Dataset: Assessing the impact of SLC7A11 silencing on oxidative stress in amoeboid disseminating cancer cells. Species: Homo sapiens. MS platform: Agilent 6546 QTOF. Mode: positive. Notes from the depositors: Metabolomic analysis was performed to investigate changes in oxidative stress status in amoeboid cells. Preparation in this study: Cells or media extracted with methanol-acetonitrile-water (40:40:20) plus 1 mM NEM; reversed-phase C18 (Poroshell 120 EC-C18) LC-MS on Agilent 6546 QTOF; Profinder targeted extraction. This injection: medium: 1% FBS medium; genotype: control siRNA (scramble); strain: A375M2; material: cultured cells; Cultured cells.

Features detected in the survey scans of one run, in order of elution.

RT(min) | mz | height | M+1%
4.14 | 428.829 | 1.3e4 | -
4.14 | 258.882 | 1.1e4 | -
4.14 | 298.870 | 8.4e3 | -
4.14 | 302.893 | 5.5e3 | -
4.14 | 632.791 | 5.3e3 | -
4.19 | 102.925 | 1.3e4 | -
4.19 | 121.050 | 1.2e4 | -
4.19 | 246.934 | 1.1e4 | -
4.19 | 450.812 | 6.9e3 | -
4.19 | 654.771 | 6.4e3 | -
4.20 | 214.927 | 1.3e4 | -
4.20 | 414.840 | 6.4e3 | -
4.22 | 138.974 | 6.7e3 | -
4.24 | 218.939 | 2.3e4 | -
4.24 | 220.018 | 1.9e4 | -
4.24 | 368.875 | 1.2e4 | -
4.24 | 182.963 | 8.8e3 | -
4.24 | 411.946 | 8.7e3 | -
4.24 | 158.969 | 6.6e3 | -
4.24 | 336.932 | 5.9e3 | -
4.25 | 330.012 | 2.1e4 | -
4.25 | 389.965 | 2.0e4 | -
4.25 | 118.086 | 1.4e4 | -
4.25 | 139.024 | 1.2e4 | 18
4.25 | 314.950 | 1.1e4 | 19
4.25 | 170.012 | 1.0e4 | -
4.25 | 292.957 | 9.8e3 | -
4.25 | 176.946 | 8.9e3 | -
4.25 | 214.010 | 7.3e3 | -
4.25 | 211.008 | 7.0e3 | -
4.25 | 185.029 | 5.6e3 | -
4.27 | 272.160 | 2.0e4 | 21
4.27 | 100.011 | 1.7e4 | -
4.27 | 192.997 | 1.7e4 | -
4.27 | 209.128 | 1.6e4 | -
4.27 | 396.895 | 1.4e4 | -
4.27 | 254.998 | 1.3e4 | -
4.27 | 241.078 | 1.1e4 | -
4.27 | 167.019 | 1.1e4 | -
4.27 | 331.014 | 8.9e3 | -
4.27 | 134.044 | 8.5e3 | -
4.27 | 145.049 | 8.3e3 | -
4.27 | 144.101 | 8.0e3 | -
4.27 | 316.940 | 7.7e3 | -
4.27 | 456.925 | 6.7e3 | -
4.27 | 202.179 | 6.4e3 | -
4.27 | 281.124 | 5.7e3 | -
4.27 | 109.991 | 5.6e3 | -
4.27 | 252.965 | 5.5e3 | -
4.27 | 160.133 | 5.3e3 | -
4.29 | 106.065 | 1.9e4 | -
4.29 | 105.000 | 1.5e4 | -
4.29 | 406.028 | 1.2e4 | -
4.29 | 434.942 | 1.1e4 | -
4.29 | 407.030 | 9.6e3 | -
4.29 | 248.031 | 8.6e3 | -
4.29 | 230.990 | 8.2e3 | -
4.29 | 124.991 | 7.0e3 | -
4.29 | 230.981 | 6.5e3 | -
4.29 | 341.111 | 6.4e3 | -
4.29 | 396.259 | 6.3e3 | -
4.29 | 363.967 | 5.7e3 | -
4.29 | 105.044 | 5.3e3 | -
4.30 | 169.097 | 2.3e4 | 14
4.30 | 428.925 | 2.1e4 | -
4.30 | 158.153 | 1.7e4 | 12
4.30 | 423.007 | 1.7e4 | -
4.30 | 481.042 | 1.4e4 | -
4.30 | 363.092 | 1.3e4 | -
4.30 | 111.007 | 1.2e4 | -
4.30 | 241.154 | 1.2e4 | 21
4.30 | 390.966 | 1.2e4 | 20
4.30 | 451.004 | 1.0e4 | -
4.30 | 258.979 | 9.5e3 | -
4.30 | 368.973 | 8.2e3 | -
4.30 | 450.907 | 8.2e3 | -
4.30 | 444.988 | 6.9e3 | -
4.30 | 139.002 | 6.8e3 | -
4.30 | 107.072 | 6.1e3 | -
4.30 | 604.891 | 6.0e3 | -
4.30 | 620.950 | 5.8e3 | -
4.30 | 509.039 | 5.8e3 | -
4.30 | 137.046 | 5.8e3 | -
4.30 | 598.969 | 5.6e3 | -
4.30 | 392.957 | 5.5e3 | -
4.30 | 424.101 | 5.4e3 | -
4.30 | 195.031 | 5.2e3 | -
4.32 | 405.026 | 7.0e3 | -
4.32 | 444.892 | 6.8e3 | -
4.32 | 582.907 | 6.3e3 | -
4.32 | 229.154 | 5.8e3 | -
4.32 | 220.944 | 5.8e3 | -
4.32 | 449.014 | 5.6e3 | -
4.34 | 470.995 | 9.4e3 | -
4.34 | 123.067 | 9.2e3 | -
4.34 | 492.977 | 7.2e3 | -
4.34 | 250.037 | 7.0e3 | -
4.34 | 326.931 | 5.4e3 | -
4.35 | 152.037 | 1.9e4 | -
4.35 | 273.038 | 1.7e4 | 25
